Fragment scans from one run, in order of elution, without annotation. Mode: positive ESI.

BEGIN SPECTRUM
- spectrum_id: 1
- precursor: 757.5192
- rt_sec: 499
No.	mass	Rel. Int. (%)
1	97.002	1
2	117.089	3
3	175.130	2
4	184.073	5
5	186.123	5
6	244.160	3
7	337.263	1
8	359.174	2
9	389.246	2
10	429.280	2
11	447.298	2
12	563.373	2
13	737.528	2
14	757.519	100
END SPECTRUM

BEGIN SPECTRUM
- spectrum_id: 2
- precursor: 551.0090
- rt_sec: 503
No.	mass	Rel. Int. (%)
1	95.009	100
2	115.962	50
3	117.959	42
4	175.989	45
5	185.950	30
6	232.020	25
7	247.929	35
8	337.109	26
9	471.976	39
10	480.995	77
11	527.984	37
12	528.999	34
13	537.000	31
14	538.000	30
END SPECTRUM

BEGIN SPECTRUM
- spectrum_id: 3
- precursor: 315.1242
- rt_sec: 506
No.	mass	Rel. Int. (%)
1	105.032	17
2	105.066	7
3	111.042	6
4	116.949	5
5	116.964	5
6	130.030	6
7	132.995	4
8	149.059	100
9	152.954	7
10	179.077	4
11	201.871	4
12	224.068	8
13	225.042	10
14	276.878	5
END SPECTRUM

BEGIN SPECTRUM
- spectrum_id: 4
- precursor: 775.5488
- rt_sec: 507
No.	mass	Rel. Int. (%)
1	81.031	65
2	99.080	21
3	101.095	20
4	117.092	78
5	157.100	23
6	175.134	27
7	186.123	76
8	215.145	25
9	273.188	17
10	447.295	31
11	505.338	38
12	621.417	20
13	693.993	100
14	736.035	20
END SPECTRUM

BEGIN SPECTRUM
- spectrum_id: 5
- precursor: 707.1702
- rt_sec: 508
No.	mass	Rel. Int. (%)
1	89.000	7
2	182.972	6
3	225.041	10
4	265.018	7
5	285.008	6
6	285.129	6
7	299.082	6
8	355.076	6
9	355.963	6
10	365.136	13
11	366.153	7
12	705.219	7
13	705.609	12
14	707.167	100
END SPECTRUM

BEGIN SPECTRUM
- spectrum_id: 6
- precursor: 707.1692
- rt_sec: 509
No.	mass	Rel. Int. (%)
1	167.056	6
2	184.074	8
3	207.036	9
4	209.010	6
5	225.057	16
6	285.006	9
7	299.058	9
8	300.065	6
9	365.138	22
10	371.097	8
11	372.092	8
12	382.774	6
13	431.096	8
14	707.173	100
END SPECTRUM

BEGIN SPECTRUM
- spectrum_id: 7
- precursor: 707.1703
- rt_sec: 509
No.	mass	Rel. Int. (%)
1	225.047	5
2	267.008	8
3	298.085	5
4	337.106	5
5	355.071	7
6	357.072	15
7	365.115	5
8	365.141	12
9	372.088	5
10	373.100	9
11	431.081	6
12	446.114	5
13	447.117	5
14	707.169	100
END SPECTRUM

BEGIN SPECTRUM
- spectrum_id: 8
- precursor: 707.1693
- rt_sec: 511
No.	mass	Rel. Int. (%)
1	168.061	10
2	207.035	17
3	223.063	13
4	267.004	13
5	286.826	9
6	299.064	9
7	355.064	12
8	356.064	10
9	365.140	9
10	382.765	11
11	503.137	9
12	666.444	9
13	704.612	8
14	707.176	100
END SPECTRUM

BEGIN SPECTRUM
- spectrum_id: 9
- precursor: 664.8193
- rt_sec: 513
No.	mass	Rel. Int. (%)
1	79.066	10
2	87.045	39
3	95.084	10
4	99.079	20
5	108.085	43
6	109.103	12
7	117.091	100
8	118.093	18
9	133.105	13
10	137.105	12
11	166.127	35
12	175.133	40
13	233.174	26
14	369.357	17
END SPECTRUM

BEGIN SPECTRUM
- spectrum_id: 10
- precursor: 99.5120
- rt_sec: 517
No.	mass	Rel. Int. (%)
1	79.907	19
2	85.979	6
3	88.002	100
4	89.001	21
5	91.005	15
6	92.947	13
7	96.996	18
8	97.011	92
9	98.006	46
END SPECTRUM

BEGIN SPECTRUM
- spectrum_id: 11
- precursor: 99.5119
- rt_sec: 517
No.	mass	Rel. Int. (%)
1	78.998	5
2	79.996	5
3	88.005	58
4	89.002	5
5	97.009	100
6	97.074	4
7	98.007	27
END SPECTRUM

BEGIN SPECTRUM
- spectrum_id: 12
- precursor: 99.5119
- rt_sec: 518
No.	mass	Rel. Int. (%)
1	78.998	31
2	83.998	10
3	88.004	50
4	89.003	27
5	89.067	12
6	97.008	100
7	98.006	10
END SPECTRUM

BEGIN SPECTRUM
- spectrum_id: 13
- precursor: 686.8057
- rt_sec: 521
No.	mass	Rel. Int. (%)
1	99.077	13
2	117.091	22
3	125.099	8
4	160.973	7
5	166.126	8
6	186.128	9
7	282.293	8
8	300.285	7
9	505.339	11
10	554.880	8
11	563.368	8
12	629.707	8
13	667.572	7
14	686.799	100
END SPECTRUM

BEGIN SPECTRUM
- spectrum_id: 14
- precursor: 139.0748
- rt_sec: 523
No.	mass	Rel. Int. (%)
1	79.020	10
2	97.069	16
3	115.962	10
4	116.971	16
5	117.960	12
6	118.964	19
7	126.964	6
8	127.954	6
9	139.074	100
END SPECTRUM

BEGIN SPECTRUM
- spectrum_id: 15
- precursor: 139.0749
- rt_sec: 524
No.	mass	Rel. Int. (%)
1	81.070	7
2	97.065	9
3	98.059	7
4	98.961	7
5	110.084	13
6	116.971	14
7	118.963	10
8	125.974	6
9	126.968	9
10	139.077	100
END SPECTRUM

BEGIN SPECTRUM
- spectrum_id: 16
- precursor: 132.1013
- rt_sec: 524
No.	mass	Rel. Int. (%)
1	79.001	15
2	86.096	100
3	87.102	11
4	88.004	27
5	89.001	10
6	92.953	10
7	97.009	15
8	100.014	18
9	105.070	10
10	106.064	14
11	107.013	13
12	108.988	14
13	115.961	23
14	121.966	28
END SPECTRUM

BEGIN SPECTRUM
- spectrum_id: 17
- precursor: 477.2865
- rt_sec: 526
No.	mass	Rel. Int. (%)
1	119.083	10
2	178.976	11
3	189.005	11
4	231.139	12
5	237.898	16
6	251.047	12
7	309.103	26
8	327.124	11
9	336.138	10
10	365.163	45
11	366.160	14
12	379.344	10
13	461.253	11
14	477.281	100
END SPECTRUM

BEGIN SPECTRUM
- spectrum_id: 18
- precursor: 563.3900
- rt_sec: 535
No.	mass	Rel. Int. (%)
1	81.030	56
2	81.068	79
3	97.103	77
4	117.091	57
5	121.063	44
6	157.102	45
7	175.134	43
8	186.126	100
9	265.253	58
10	282.282	73
11	310.312	77
12	311.288	44
13	389.245	98
14	447.298	54
END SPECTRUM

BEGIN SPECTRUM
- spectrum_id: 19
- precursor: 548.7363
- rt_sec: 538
No.	mass	Rel. Int. (%)
1	87.044	39
2	88.048	9
3	99.079	9
4	108.085	61
5	115.966	19
6	117.092	100
7	144.986	9
8	157.121	15
9	175.130	34
10	191.178	9
11	233.174	16
12	324.830	9
13	337.106	17
14	528.004	8
END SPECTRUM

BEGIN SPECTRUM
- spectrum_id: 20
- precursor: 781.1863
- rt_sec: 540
No.	mass	Rel. Int. (%)
1	225.045	9
2	268.976	9
3	281.041	9
4	286.011	10
5	300.064	10
6	317.931	10
7	355.068	13
8	373.101	15
9	449.961	9
10	561.967	19
11	693.993	100
12	695.005	10
13	736.039	17
14	781.187	44
END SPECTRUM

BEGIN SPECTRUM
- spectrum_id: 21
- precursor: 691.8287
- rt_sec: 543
No.	mass	Rel. Int. (%)
1	87.045	40
2	99.080	42
3	108.086	64
4	115.077	54
5	117.090	100
6	137.104	37
7	157.123	40
8	166.126	39
9	175.132	56
10	186.126	28
11	215.144	44
12	233.175	32
13	389.252	36
14	621.418	29
END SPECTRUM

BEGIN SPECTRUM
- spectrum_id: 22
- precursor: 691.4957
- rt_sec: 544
No.	mass	Rel. Int. (%)
1	81.031	49
2	87.043	40
3	99.079	23
4	108.084	42
5	115.079	23
6	117.091	100
7	137.108	46
8	175.132	38
9	195.148	20
10	206.142	19
11	215.149	21
12	224.169	30
13	233.176	32
14	680.461	20
END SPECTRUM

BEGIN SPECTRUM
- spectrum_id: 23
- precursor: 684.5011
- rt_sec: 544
No.	mass	Rel. Int. (%)
1	87.045	11
2	95.083	11
3	99.080	41
4	101.096	21
5	108.084	33
6	115.076	37
7	117.091	100
8	137.105	14
9	175.133	46
10	252.268	15
11	264.276	11
12	366.135	11
13	664.628	13
14	666.647	26
END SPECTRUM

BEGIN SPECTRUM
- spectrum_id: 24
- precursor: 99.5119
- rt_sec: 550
No.	mass	Rel. Int. (%)
1	78.999	15
2	83.997	17
3	88.003	54
4	89.003	12
5	97.009	100
END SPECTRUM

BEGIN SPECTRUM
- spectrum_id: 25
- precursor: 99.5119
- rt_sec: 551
No.	mass	Rel. Int. (%)
1	75.938	10
2	80.997	21
3	84.088	7
4	88.006	32
5	89.005	13
6	97.009	100
END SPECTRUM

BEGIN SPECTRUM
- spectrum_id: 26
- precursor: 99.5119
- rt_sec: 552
No.	mass	Rel. Int. (%)
1	78.985	6
2	88.004	30
3	97.009	100
4	98.003	5
END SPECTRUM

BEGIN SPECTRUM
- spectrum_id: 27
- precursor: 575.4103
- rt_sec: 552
No.	mass	Rel. Int. (%)
1	81.031	50
2	87.044	57
3	99.081	40
4	108.086	58
5	117.092	100
6	137.109	56
7	157.126	19
8	175.132	11
9	186.126	12
10	234.166	13
11	505.329	24
12	506.340	12
13	563.381	11
14	575.417	28
END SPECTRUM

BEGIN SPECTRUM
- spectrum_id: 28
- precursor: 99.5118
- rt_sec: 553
No.	mass	Rel. Int. (%)
1	78.998	4
2	79.993	4
3	82.040	5
4	82.064	3
5	84.946	5
6	86.942	4
7	88.003	40
8	89.003	4
9	97.009	100
10	98.008	23
END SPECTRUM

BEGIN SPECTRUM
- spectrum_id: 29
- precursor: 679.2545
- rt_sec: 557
No.	mass	Rel. Int. (%)
1	87.041	16
2	95.084	10
3	99.081	19
4	108.085	22
5	115.073	12
6	117.091	66
7	137.110	9
8	175.136	18
9	224.174	8
10	231.162	10
11	337.103	49
12	365.137	100
13	366.142	26
14	664.633	12
END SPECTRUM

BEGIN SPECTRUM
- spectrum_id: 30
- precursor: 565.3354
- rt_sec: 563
No.	mass	Rel. Int. (%)
1	186.169	6
2	198.039	4
3	266.097	5
4	274.866	6
5	281.296	16
6	282.277	22
7	300.312	5
8	310.311	17
9	325.162	5
10	327.339	8
11	563.269	5
12	563.312	5
13	563.388	5
14	565.335	100
END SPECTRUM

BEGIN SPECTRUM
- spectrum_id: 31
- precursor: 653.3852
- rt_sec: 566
No.	mass	Rel. Int. (%)
1	95.086	6
2	117.090	5
3	227.081	4
4	284.297	5
5	302.307	8
6	337.104	100
7	338.107	37
8	339.106	4
9	632.633	4
10	633.636	4
11	634.642	5
12	650.642	7
13	651.546	4
14	653.389	83
END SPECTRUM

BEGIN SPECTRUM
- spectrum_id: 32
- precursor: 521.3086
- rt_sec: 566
No.	mass	Rel. Int. (%)
1	81.069	7
2	95.083	11
3	109.103	6
4	149.134	9
5	153.160	8
6	182.976	7
7	184.057	8
8	199.055	6
9	226.048	11
10	240.103	6
11	265.258	7
12	285.049	8
13	419.983	8
14	521.308	100
END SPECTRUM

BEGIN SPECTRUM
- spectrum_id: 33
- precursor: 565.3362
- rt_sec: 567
No.	mass	Rel. Int. (%)
1	124.084	5
2	126.024	5
3	215.127	5
4	237.141	5
5	281.305	6
6	282.279	8
7	284.893	5
8	299.309	8
9	309.333	7
10	310.312	24
11	312.319	6
12	337.114	6
13	562.511	6
14	565.335	100
END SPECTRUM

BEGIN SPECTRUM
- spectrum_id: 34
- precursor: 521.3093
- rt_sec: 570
No.	mass	Rel. Int. (%)
1	115.965	9
2	116.974	5
3	131.087	4
4	147.065	8
5	184.915	4
6	207.030	7
7	223.067	11
8	225.043	10
9	265.252	6
10	299.061	11
11	301.055	6
12	359.043	4
13	519.485	4
14	521.309	100
END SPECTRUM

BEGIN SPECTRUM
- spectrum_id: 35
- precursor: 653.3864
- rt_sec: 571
No.	mass	Rel. Int. (%)
1	121.101	5
2	123.040	5
3	123.116	3
4	203.086	5
5	265.264	3
6	284.298	7
7	337.105	82
8	338.107	20
9	339.098	6
10	368.389	5
11	632.645	9
12	633.632	4
13	634.654	6
14	653.388	100
END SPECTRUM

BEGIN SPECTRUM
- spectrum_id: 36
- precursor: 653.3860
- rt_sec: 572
No.	mass	Rel. Int. (%)
1	95.050	5
2	211.100	4
3	264.267	9
4	265.288	4
5	266.291	8
6	284.295	5
7	311.146	6
8	337.107	83
9	338.109	17
10	339.116	7
11	632.636	8
12	634.617	6
13	650.650	9
14	653.385	100
END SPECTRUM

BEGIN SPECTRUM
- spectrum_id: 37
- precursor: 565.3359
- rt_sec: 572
No.	mass	Rel. Int. (%)
1	119.092	6
2	123.040	6
3	149.136	4
4	280.266	9
5	282.282	27
6	283.281	8
7	284.283	7
8	294.150	4
9	299.304	8
10	310.313	19
11	311.310	8
12	327.358	8
13	365.137	5
14	565.338	100
END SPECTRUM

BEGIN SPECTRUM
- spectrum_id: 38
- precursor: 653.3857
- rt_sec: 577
No.	mass	Rel. Int. (%)
1	117.091	5
2	264.268	12
3	265.271	12
4	266.276	5
5	337.106	63
6	338.104	18
7	369.390	4
8	403.198	4
9	607.378	6
10	608.396	5
11	632.633	9
12	633.632	10
13	634.654	8
14	653.388	100
END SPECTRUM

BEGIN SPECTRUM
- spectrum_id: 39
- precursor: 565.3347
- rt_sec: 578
No.	mass	Rel. Int. (%)
1	129.095	4
2	151.069	3
3	151.120	5
4	214.084	3
5	282.287	7
6	299.307	4
7	309.328	5
8	310.307	15
9	331.144	6
10	333.208	4
11	337.104	4
12	461.137	4
13	493.233	5
14	565.334	100
END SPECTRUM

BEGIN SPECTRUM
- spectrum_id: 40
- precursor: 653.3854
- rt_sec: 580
No.	mass	Rel. Int. (%)
1	83.084	4
2	95.087	9
3	123.036	4
4	166.129	7
5	246.167	4
6	251.254	5
7	264.268	20
8	265.269	17
9	321.131	4
10	337.105	67
11	563.372	5
12	591.084	5
13	634.078	4
14	653.386	100
END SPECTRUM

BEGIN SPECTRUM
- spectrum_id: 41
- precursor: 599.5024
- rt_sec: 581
No.	mass	Rel. Int. (%)
1	132.104	3
2	135.081	3
3	161.913	3
4	225.043	5
5	251.036	3
6	256.262	4
7	281.098	3
8	296.318	3
9	320.264	3
10	323.181	3
11	400.366	3
12	418.115	3
13	578.597	4
14	599.503	100
END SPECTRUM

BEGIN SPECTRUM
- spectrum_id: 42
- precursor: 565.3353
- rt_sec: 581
No.	mass	Rel. Int. (%)
1	83.050	4
2	102.063	4
3	124.995	4
4	126.032	4
5	265.250	5
6	281.103	4
7	281.292	10
8	282.284	9
9	283.282	4
10	299.297	7
11	309.316	4
12	310.312	15
13	480.064	5
14	565.333	100
END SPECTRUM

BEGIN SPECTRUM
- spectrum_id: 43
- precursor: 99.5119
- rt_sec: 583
No.	mass	Rel. Int. (%)
1	78.998	7
2	88.004	15
3	89.004	11
4	92.005	8
5	96.881	3
6	97.009	100
7	97.089	4
8	98.005	13
END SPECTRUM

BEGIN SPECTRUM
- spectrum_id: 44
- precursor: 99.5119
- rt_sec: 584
No.	mass	Rel. Int. (%)
1	78.996	3
2	82.936	6
3	88.003	38
4	89.003	10
5	96.006	13
6	97.008	100
7	97.053	10
8	98.008	24
END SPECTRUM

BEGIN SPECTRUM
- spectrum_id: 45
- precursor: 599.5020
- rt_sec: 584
No.	mass	Rel. Int. (%)
1	108.082	11
2	111.080	17
3	123.045	9
4	152.976	9
5	180.975	9
6	229.004	16
7	256.268	12
8	299.064	13
9	337.100	10
10	566.448	11
11	572.351	9
12	578.593	13
13	579.590	14
14	599.502	100
END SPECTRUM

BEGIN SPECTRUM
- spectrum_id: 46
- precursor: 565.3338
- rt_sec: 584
No.	mass	Rel. Int. (%)
1	121.101	5
2	155.028	5
3	167.032	5
4	229.010	5
5	265.251	12
6	266.255	7
7	281.297	11
8	282.280	20
9	283.252	6
10	283.279	5
11	299.300	7
12	310.310	14
13	337.117	4
14	565.337	100
END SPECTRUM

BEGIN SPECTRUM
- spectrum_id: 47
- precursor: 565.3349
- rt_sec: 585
No.	mass	Rel. Int. (%)
1	95.086	4
2	111.116	5
3	123.078	3
4	166.164	4
5	213.046	4
6	247.249	4
7	265.252	12
8	282.279	15
9	283.270	4
10	309.327	9
11	310.311	15
12	311.307	10
13	562.485	6
14	565.335	100
END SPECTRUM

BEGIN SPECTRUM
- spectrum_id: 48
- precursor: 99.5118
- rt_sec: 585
No.	mass	Rel. Int. (%)
1	78.999	21
2	79.999	10
3	88.005	70
4	89.003	6
5	97.009	100
6	98.007	15
END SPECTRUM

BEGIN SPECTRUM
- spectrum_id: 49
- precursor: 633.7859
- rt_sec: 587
No.	mass	Rel. Int. (%)
1	81.031	41
2	87.043	29
3	99.079	45
4	108.085	100
5	115.076	34
6	117.091	62
7	137.109	26
8	157.121	31
9	166.128	24
10	186.124	32
11	195.151	42
12	233.173	36
13	265.260	22
14	563.376	23
END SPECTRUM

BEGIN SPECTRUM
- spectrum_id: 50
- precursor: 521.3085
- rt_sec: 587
No.	mass	Rel. Int. (%)
1	88.053	4
2	111.081	4
3	149.042	4
4	206.989	4
5	223.061	5
6	225.057	6
7	229.005	5
8	238.167	4
9	281.057	5
10	299.065	11
11	300.061	5
12	301.061	6
13	503.479	6
14	521.307	100
END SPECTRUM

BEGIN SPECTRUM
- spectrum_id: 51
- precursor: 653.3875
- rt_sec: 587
No.	mass	Rel. Int. (%)
1	87.042	4
2	107.085	5
3	108.086	4
4	155.030	4
5	186.126	5
6	243.087	5
7	264.268	12
8	265.281	5
9	271.152	6
10	337.106	47
11	338.112	17
12	389.255	4
13	632.636	7
14	653.388	100
END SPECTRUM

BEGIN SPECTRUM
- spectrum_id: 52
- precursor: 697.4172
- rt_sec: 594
No.	mass	Rel. Int. (%)
1	82.076	6
2	97.068	6
3	108.085	7
4	155.033	6
5	163.069	6
6	223.160	6
7	243.078	8
8	294.055	7
9	461.334	7
10	519.246	7
11	648.437	6
12	694.970	7
13	695.469	6
14	697.413	100
END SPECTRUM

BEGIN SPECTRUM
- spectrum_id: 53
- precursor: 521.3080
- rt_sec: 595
No.	mass	Rel. Int. (%)
1	105.031	5
2	131.083	5
3	181.085	6
4	210.083	10
5	211.142	7
6	215.887	6
7	257.111	5
8	298.355	5
9	337.103	5
10	361.030	5
11	409.184	6
12	420.715	5
13	518.348	7
14	521.305	100
END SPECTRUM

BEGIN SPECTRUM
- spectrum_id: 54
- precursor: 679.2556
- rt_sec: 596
No.	mass	Rel. Int. (%)
1	79.064	8
2	117.961	8
3	123.082	13
4	226.053	8
5	284.236	9
6	295.873	7
7	337.109	63
8	365.136	100
9	366.139	25
10	367.145	8
11	552.024	8
12	675.550	12
13	676.552	22
14	677.373	10
END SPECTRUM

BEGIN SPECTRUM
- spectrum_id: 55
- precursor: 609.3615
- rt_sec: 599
No.	mass	Rel. Int. (%)
1	158.193	3
2	172.051	3
3	191.182	4
4	223.064	3
5	233.080	3
6	236.237	15
7	244.169	3
8	250.251	3
9	279.089	4
10	321.164	4
11	382.208	4
12	384.979	3
13	536.145	3
14	609.359	100
END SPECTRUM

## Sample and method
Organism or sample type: Homo sapiens
MS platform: maXis
Preparation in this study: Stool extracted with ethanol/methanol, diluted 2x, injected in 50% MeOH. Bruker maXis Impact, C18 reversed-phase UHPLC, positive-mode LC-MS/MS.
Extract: 90% EtOH
Treatment: antibiotic use within <6 months
Material: stool
Clinical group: born by C-section
Project: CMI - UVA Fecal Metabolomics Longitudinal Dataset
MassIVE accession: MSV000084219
